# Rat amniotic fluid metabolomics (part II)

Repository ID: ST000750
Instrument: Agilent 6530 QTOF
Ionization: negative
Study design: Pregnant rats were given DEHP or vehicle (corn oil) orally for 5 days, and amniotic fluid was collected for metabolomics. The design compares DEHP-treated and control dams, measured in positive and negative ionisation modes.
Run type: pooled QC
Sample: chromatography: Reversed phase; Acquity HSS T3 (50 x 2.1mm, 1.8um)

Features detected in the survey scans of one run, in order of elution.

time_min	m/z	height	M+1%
27.77	995.670	1.0e3	65
27.77	268.854	9.8e2	-
27.77	127.871	9.8e2	-
27.78	193.857	2.2e3	-
27.78	352.918	1.0e3	-
27.78	125.873	9.2e2	-
27.79	849.664	2.0e3	60
27.79	928.683	1.2e3	46
27.79	159.946	1.1e3	-
27.79	207.924	9.2e2	-
27.80	138.897	1.1e3	-
27.80	989.649	1.0e3	80
27.81	995.661	9.1e2	-
27.82	248.963	1.8e3	-
27.82	271.837	1.2e3	-
27.82	184.905	9.1e2	-
27.83	182.900	9.1e2	-
27.84	174.879	9.3e2	-
27.85	197.809	1.4e3	-
27.85	115.953	1.1e3	-
27.85	251.841	1.0e3	-
27.86	778.567	2.2e3	64
27.88	102.937	4.5e3	-
27.88	115.954	1.0e3	-
27.90	287.835	1.5e3	22
27.90	967.002	1.3e3	23
27.90	268.858	9.1e2	-
27.91	508.875	9.9e2	-
27.91	218.960	1.3e3	-
27.91	754.566	1.2e3	60
27.93	232.915	1.4e3	-
27.93	192.929	1.2e3	-
27.93	159.946	9.8e2	-
27.94	369.239	1.1e3	-
27.95	219.836	1.2e3	-
27.95	195.851	9.4e2	-
27.99	166.923	1.6e3	-
28.01	201.880	2.2e3	-
28.02	278.908	1.0e3	-
28.02	967.006	9.4e2	-
28.05	260.900	1.6e3	-
28.06	222.845	1.0e3	-
28.06	508.867	9.2e2	-
28.07	414.888	1.1e3	-
28.08	289.832	1.0e3	-
28.08	246.889	9.5e2	-
28.10	796.578	1.6e3	65
28.10	137.894	1.2e3	-
28.10	256.236	9.3e2	-
28.13	222.842	9.2e2	-
28.14	287.836	1.4e3	-
28.14	192.926	9.5e2	-
28.16	417.241	1.7e3	-
28.16	780.582	1.5e3	64
28.16	440.888	1.3e3	-
28.16	249.844	1.7e3	-
28.16	138.894	1.2e3	-
28.17	102.938	4.3e3	-
28.17	298.859	1.1e3	-
28.19	232.910	1.1e3	-
28.21	766.563	1.3e3	63
28.24	231.871	1.3e3	-
28.26	201.882	2.1e3	-
28.26	232.914	1.3e3	-
28.26	300.901	9.2e2	-
28.31	232.911	1.2e3	-
28.34	352.919	9.5e2	-
28.36	860.539	1.2e3	-
28.37	300.900	9.6e2	-
28.37	190.902	9.2e2	-
28.38	207.923	9.9e2	-
28.39	231.870	1.4e3	-
28.41	888.575	1.0e3	-
28.41	189.915	9.7e2	-
28.44	199.851	2.1e3	-
28.44	285.877	1.5e3	-
28.44	259.871	1.5e3	-
28.44	246.889	1.2e3	-
28.44	180.974	9.8e2	-
28.45	346.901	9.9e2	-
28.47	248.965	2.0e3	-
28.47	372.901	1.3e3	-
28.47	269.839	1.0e3	-
28.47	222.841	9.6e2	-
28.49	888.575	1.1e3	-
28.50	102.933	3.9e3	-
28.50	298.860	9.8e2	-
28.54	201.884	2.4e3	-
28.55	508.873	1.2e3	-
28.55	886.555	1.1e3	-
28.56	260.898	1.2e3	-
28.57	201.880	2.0e3	-
28.60	115.953	9.1e2	-
28.62	271.837	9.9e2	-
28.64	304.913	1.9e3	-
28.64	190.903	9.8e2	-
28.66	232.915	1.7e3	-
28.68	260.900	1.1e3	-
28.71	232.912	1.3e3	-
28.72	278.906	1.1e3	-
28.72	352.918	9.1e2	-
28.72	159.946	9.6e2	-
28.73	138.896	1.2e3	-
28.73	192.928	1.1e3	-
28.74	102.952	2.8e3	-
28.76	232.914	1.4e3	-
28.77	222.842	9.1e2	-
28.78	300.901	1.0e3	-
28.81	180.973	1.0e3	-
28.82	372.903	1.4e3	-
28.85	861.557	9.5e2	-
28.87	372.899	1.2e3	-
28.87	231.871	1.3e3	-
28.89	102.933	3.9e3	-
28.90	132.872	2.2e3	-
28.91	246.888	1.0e3	-
28.92	184.905	1.0e3	-
28.92	278.908	9.3e2	-
28.96	249.844	1.7e3	-
29.02	184.908	1.2e3	-
29.04	159.949	9.8e2	-
29.04	482.874	9.8e2	-
29.05	304.916	1.6e3	-
29.06	218.961	1.1e3	-
29.06	189.915	9.6e2	-
29.07	278.905	9.9e2	-
29.07	137.893	9.4e2	-
29.07	440.888	1.2e3	-
29.08	284.878	3.3e3	-
29.09	231.870	1.2e3	-
29.09	158.892	1.1e3	-
29.11	173.957	1.1e3	-
29.11	886.556	1.1e3	-
29.12	201.884	2.4e3	-
29.13	372.902	1.2e3	-
29.13	285.876	1.1e3	-
29.14	219.837	9.7e2	-
29.17	209.834	1.5e3	-
29.18	260.904	1.3e3	-
29.18	159.946	9.1e2	-
29.20	130.878	1.1e3	-
29.21	260.901	1.6e3	-
29.22	102.952	3.2e3	-
29.22	233.860	9.1e2	-
29.23	694.637	3.3e3	43
29.23	369.240	1.6e3	-
29.23	695.639	1.4e3	29
29.23	138.894	1.2e3	-
29.25	173.928	2.7e3	-
29.25	209.832	9.9e2	-
29.27	102.942	3.4e3	-
29.31	271.836	9.7e2	-
29.32	284.923	1.4e3	-
29.33	231.872	1.2e3	-
29.35	278.909	1.1e3	-
29.36	197.808	9.8e2	-
29.37	102.939	3.7e3	11
29.37	372.904	1.2e3	-
29.40	199.850	1.6e3	-
29.42	269.841	1.0e3	-
29.44	863.566	1.8e3	-
29.45	231.869	9.5e2	-
29.46	958.972	9.1e2	-
29.47	173.926	2.4e3	-
29.47	226.976	9.7e2	-
29.49	102.933	3.4e3	-
29.49	102.953	3.0e3	-
29.51	249.843	1.6e3	-
29.51	222.841	9.2e2	-
29.52	180.973	1.0e3	-
29.52	285.878	9.8e2	-
29.53	371.239	9.2e2	-
29.54	138.892	1.4e3	-
29.54	887.560	1.2e3	-
29.55	245.893	1.2e3	-
29.55	231.870	1.1e3	-
29.56	149.919	1.3e3	-
29.57	201.887	2.4e3	-
29.57	369.240	1.3e3	-
29.59	259.873	1.2e3	-
29.60	115.954	9.7e2	-
29.62	259.869	1.2e3	-
29.63	284.925	1.4e3	-
29.65	102.939	4.1e3	-
29.66	864.572	1.0e3	-
29.66	190.905	9.3e2	-
29.67	207.924	1.0e3	-
29.67	195.850	9.2e2	-
29.69	231.871	1.1e3	-
29.70	285.876	1.2e3	-
29.70	189.916	9.3e2	-
29.72	102.939	3.7e3	-
29.74	197.808	1.0e3	-
29.76	193.857	1.8e3	-
29.76	285.880	1.2e3	-
29.77	369.238	1.6e3	-
29.77	232.916	1.1e3	-
29.77	256.237	9.6e2	-
29.81	249.844	1.1e3	-
29.81	222.841	9.4e2	-
29.83	256.234	9.9e2	-
29.83	184.908	9.3e2	-
29.84	372.900	1.2e3	-
29.84	246.890	9.1e2	-
29.89	440.889	1.1e3	-
29.90	285.881	9.7e2	-
29.91	231.871	9.9e2	-
29.92	102.933	3.5e3	-
29.92	102.953	2.8e3	-
29.92	203.883	1.3e3	-
29.97	249.847	1.0e3	-
